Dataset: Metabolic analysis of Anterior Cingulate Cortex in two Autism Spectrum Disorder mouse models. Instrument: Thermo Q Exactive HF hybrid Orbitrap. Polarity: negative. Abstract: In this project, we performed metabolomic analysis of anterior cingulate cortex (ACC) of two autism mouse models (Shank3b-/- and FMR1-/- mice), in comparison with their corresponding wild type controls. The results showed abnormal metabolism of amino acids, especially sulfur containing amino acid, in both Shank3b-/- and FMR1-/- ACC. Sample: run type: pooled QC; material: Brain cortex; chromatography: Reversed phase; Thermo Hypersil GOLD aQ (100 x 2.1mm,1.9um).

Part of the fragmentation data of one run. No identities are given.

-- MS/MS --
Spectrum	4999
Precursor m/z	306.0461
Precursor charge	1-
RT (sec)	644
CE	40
288.036 : 100
174.024 : 74
175.021 : 72
131.014 : 31
130.018 : 29
306.044 : 27
53.024 : 23
194.869 : 22

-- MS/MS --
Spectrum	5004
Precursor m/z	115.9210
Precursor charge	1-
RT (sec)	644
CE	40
115.921 : 100
99.926 : 40

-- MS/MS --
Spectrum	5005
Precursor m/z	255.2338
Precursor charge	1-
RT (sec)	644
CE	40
255.234 : 100
63.808 : 1

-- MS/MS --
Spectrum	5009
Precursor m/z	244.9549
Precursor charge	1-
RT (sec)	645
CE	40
142.925 : 100
244.955 : 51
143.926 : 8

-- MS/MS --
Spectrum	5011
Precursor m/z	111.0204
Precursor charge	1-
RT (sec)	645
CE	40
111.020 : 100
50.078 : 34
81.035 : 33

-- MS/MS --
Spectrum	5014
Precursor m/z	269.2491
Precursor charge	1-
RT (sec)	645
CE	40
269.249 : 100
257.878 : 7

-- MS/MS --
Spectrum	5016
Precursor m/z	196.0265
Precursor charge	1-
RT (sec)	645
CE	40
132.013 : 100
176.020 : 80
51.023 : 51

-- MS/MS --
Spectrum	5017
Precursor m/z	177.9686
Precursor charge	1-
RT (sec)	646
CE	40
59.014 : 100

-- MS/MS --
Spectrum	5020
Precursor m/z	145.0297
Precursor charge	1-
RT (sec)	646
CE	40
126.931 : 100
145.029 : 79
120.309 : 54
59.570 : 47
106.234 : 44

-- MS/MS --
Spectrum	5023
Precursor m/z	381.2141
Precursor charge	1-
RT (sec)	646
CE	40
59.014 : 100
302.292 : 56
174.163 : 31
183.440 : 26
177.430 : 26
87.483 : 25

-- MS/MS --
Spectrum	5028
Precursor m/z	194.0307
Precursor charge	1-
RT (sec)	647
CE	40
59.014 : 100
176.895 : 49
130.017 : 41
131.015 : 34

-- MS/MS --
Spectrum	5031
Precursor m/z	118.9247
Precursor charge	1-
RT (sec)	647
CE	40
118.925 : 100
101.924 : 4
99.926 : 2
100.087 : 1
101.130 : 1
87.883 : 1
57.945 : 1

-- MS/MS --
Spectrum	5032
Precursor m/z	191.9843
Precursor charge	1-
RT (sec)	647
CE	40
59.014 : 100
107.927 : 4

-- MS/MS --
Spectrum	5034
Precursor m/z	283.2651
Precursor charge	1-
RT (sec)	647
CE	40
283.265 : 100
70.815 : 1

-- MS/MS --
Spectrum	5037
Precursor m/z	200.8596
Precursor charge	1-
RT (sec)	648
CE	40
99.926 : 100
200.860 : 71
59.014 : 4

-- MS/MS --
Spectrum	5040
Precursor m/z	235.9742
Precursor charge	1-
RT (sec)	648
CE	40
59.014 : 100
191.985 : 8
235.974 : 5

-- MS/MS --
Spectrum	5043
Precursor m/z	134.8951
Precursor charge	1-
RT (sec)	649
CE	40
134.895 : 100
99.926 : 5
117.919 : 1

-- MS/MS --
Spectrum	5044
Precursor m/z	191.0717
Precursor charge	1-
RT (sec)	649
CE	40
59.014 : 100
148.940 : 25
89.926 : 8
50.743 : 7
134.249 : 7
68.337 : 6
61.282 : 6

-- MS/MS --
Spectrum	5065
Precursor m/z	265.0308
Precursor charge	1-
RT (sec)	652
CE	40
133.010 : 100
142.925 : 36
265.031 : 26
221.024 : 21
131.014 : 18
225.254 : 11
220.902 : 11
124.839 : 11
99.933 : 10
111.860 : 9
185.813 : 9
159.973 : 9
102.097 : 8

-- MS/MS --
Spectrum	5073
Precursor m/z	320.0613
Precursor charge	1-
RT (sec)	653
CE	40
302.289 : 100
174.550 : 60
146.634 : 54
174.568 : 54
125.381 : 53
185.054 : 53
55.253 : 52
104.022 : 51

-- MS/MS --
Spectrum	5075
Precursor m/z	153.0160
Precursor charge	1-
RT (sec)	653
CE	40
133.010 : 100
153.016 : 22
116.940 : 5
67.977 : 5
95.057 : 5

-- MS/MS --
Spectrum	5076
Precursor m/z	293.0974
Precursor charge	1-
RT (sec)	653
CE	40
259.109 : 100
74.025 : 71
211.266 : 64
142.926 : 51

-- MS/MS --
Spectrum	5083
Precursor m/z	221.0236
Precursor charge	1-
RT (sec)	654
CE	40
221.024 : 100
89.002 : 9
177.968 : 4
151.846 : 3
87.007 : 3

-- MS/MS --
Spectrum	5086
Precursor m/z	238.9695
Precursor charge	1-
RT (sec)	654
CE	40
59.014 : 100
116.929 : 23
194.906 : 13
211.946 : 7
238.970 : 7

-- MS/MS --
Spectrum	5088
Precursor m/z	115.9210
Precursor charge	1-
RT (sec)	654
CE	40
115.921 : 100
99.926 : 40

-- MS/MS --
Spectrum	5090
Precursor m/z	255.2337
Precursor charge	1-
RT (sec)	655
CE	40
255.234 : 100
255.170 : 1
255.315 : 1

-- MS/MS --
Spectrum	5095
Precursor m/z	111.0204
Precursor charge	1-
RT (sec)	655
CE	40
111.021 : 100
111.010 : 68
111.046 : 51
110.976 : 48

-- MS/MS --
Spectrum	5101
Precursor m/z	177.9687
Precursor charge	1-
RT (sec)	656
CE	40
59.014 : 100

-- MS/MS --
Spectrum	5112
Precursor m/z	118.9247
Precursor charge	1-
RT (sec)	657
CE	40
118.925 : 100
101.924 : 4
99.926 : 2
101.931 : 1
102.930 : 1
112.998 : 1

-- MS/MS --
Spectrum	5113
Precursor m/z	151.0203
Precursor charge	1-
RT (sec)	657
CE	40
131.014 : 100
136.017 : 44
132.014 : 32
118.900 : 12
101.127 : 8
102.982 : 8

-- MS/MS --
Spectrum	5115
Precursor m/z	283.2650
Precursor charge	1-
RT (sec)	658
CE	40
283.265 : 100
283.192 : 1
283.206 : 1
283.342 : 1

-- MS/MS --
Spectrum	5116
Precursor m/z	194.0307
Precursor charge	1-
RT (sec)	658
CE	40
59.014 : 100
176.895 : 70
131.015 : 53
130.018 : 41
79.001 : 37
87.956 : 34

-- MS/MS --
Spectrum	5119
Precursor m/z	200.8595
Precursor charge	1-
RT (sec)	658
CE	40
99.926 : 100
200.860 : 65
59.014 : 4

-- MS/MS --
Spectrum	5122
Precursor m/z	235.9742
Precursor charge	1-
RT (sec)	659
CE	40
59.014 : 100
191.985 : 8
235.974 : 4

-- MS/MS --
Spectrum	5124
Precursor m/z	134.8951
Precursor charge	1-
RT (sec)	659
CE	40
134.895 : 100
99.926 : 7

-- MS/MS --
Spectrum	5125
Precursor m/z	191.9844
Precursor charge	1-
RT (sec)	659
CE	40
59.014 : 100
107.927 : 5
158.139 : 5

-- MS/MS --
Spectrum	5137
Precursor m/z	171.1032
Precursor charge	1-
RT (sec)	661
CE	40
171.103 : 100
127.113 : 4

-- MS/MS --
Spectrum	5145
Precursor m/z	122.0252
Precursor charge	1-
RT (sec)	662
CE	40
94.030 : 100
122.025 : 74
66.035 : 39

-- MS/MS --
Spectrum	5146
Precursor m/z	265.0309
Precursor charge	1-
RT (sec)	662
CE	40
133.010 : 100
142.925 : 37
265.033 : 32
221.023 : 29
131.014 : 25
132.013 : 11
149.105 : 11

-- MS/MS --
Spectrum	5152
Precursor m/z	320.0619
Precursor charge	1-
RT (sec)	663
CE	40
140.985 : 100
106.956 : 100
151.052 : 85
139.005 : 84

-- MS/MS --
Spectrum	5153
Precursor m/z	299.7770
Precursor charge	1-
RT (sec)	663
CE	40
199.852 : 100
299.777 : 68
58.038 : 14
153.110 : 11
101.131 : 10
59.009 : 9

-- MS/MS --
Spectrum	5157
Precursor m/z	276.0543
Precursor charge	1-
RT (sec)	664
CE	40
131.014 : 100
130.018 : 64
276.055 : 60
144.033 : 40
232.047 : 28
145.030 : 24
143.926 : 21
233.044 : 21
142.925 : 20
254.819 : 19
62.970 : 17
52.960 : 15
126.126 : 15

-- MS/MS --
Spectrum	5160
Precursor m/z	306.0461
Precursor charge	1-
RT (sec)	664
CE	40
175.021 : 100
174.024 : 95
288.036 : 91
131.014 : 34
306.046 : 28
302.301 : 26
231.924 : 17
225.219 : 17
130.018 : 16

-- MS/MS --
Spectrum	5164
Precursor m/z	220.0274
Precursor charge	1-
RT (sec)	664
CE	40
220.027 : 100
89.002 : 8
143.925 : 6
88.006 : 4
87.007 : 3
117.929 : 3
118.926 : 3
202.853 : 2

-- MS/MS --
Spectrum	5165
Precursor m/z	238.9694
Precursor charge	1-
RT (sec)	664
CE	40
59.014 : 100
116.929 : 27
194.906 : 10

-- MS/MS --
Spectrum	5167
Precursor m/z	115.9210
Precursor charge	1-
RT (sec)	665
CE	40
115.921 : 100
99.926 : 40

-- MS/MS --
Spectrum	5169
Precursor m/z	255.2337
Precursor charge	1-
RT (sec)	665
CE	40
255.234 : 100
255.166 : 1

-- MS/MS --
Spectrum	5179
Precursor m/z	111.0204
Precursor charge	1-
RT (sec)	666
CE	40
111.021 : 100
108.982 : 64

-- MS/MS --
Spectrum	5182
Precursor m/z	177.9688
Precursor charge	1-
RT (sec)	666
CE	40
59.014 : 100
90.923 : 5
132.012 : 5
80.966 : 4
177.969 : 4

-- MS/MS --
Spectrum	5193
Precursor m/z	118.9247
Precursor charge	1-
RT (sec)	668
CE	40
118.925 : 100
101.924 : 4
99.926 : 2
80.970 : 1

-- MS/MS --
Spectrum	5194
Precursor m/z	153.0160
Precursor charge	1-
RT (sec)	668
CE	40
133.010 : 100
153.017 : 17
122.544 : 6
149.125 : 5
95.568 : 5
62.389 : 5
72.516 : 5

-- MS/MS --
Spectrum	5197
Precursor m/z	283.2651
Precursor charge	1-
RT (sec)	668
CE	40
283.265 : 100
70.815 : 1

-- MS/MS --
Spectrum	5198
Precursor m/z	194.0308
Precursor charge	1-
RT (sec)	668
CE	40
59.014 : 100
176.896 : 81
130.018 : 48
52.921 : 35
189.217 : 34
178.135 : 33
74.997 : 33
51.053 : 30

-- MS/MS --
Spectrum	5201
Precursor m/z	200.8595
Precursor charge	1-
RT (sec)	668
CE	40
99.926 : 100
200.860 : 68

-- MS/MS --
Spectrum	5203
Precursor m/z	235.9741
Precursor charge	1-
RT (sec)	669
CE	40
59.014 : 100
191.984 : 8
235.974 : 5

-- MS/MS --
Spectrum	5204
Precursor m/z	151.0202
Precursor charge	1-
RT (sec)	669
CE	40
131.014 : 100
136.017 : 54
132.013 : 23

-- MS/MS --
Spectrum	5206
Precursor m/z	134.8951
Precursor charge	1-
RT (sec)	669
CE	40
134.895 : 100
99.926 : 6
117.919 : 1

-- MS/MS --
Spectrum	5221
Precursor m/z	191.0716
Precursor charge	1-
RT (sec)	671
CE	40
59.014 : 100
148.939 : 30
89.925 : 12
101.137 : 9
102.934 : 8
75.954 : 8

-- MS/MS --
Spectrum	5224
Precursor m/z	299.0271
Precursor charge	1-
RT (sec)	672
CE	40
299.027 : 100
282.995 : 48
199.851 : 46
150.989 : 29
266.965 : 19
152.969 : 9
101.132 : 6
163.852 : 6
127.015 : 6
64.933 : 6

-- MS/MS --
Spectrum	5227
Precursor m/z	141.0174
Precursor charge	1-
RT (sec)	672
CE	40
59.014 : 100
135.116 : 13
98.007 : 12
66.925 : 11
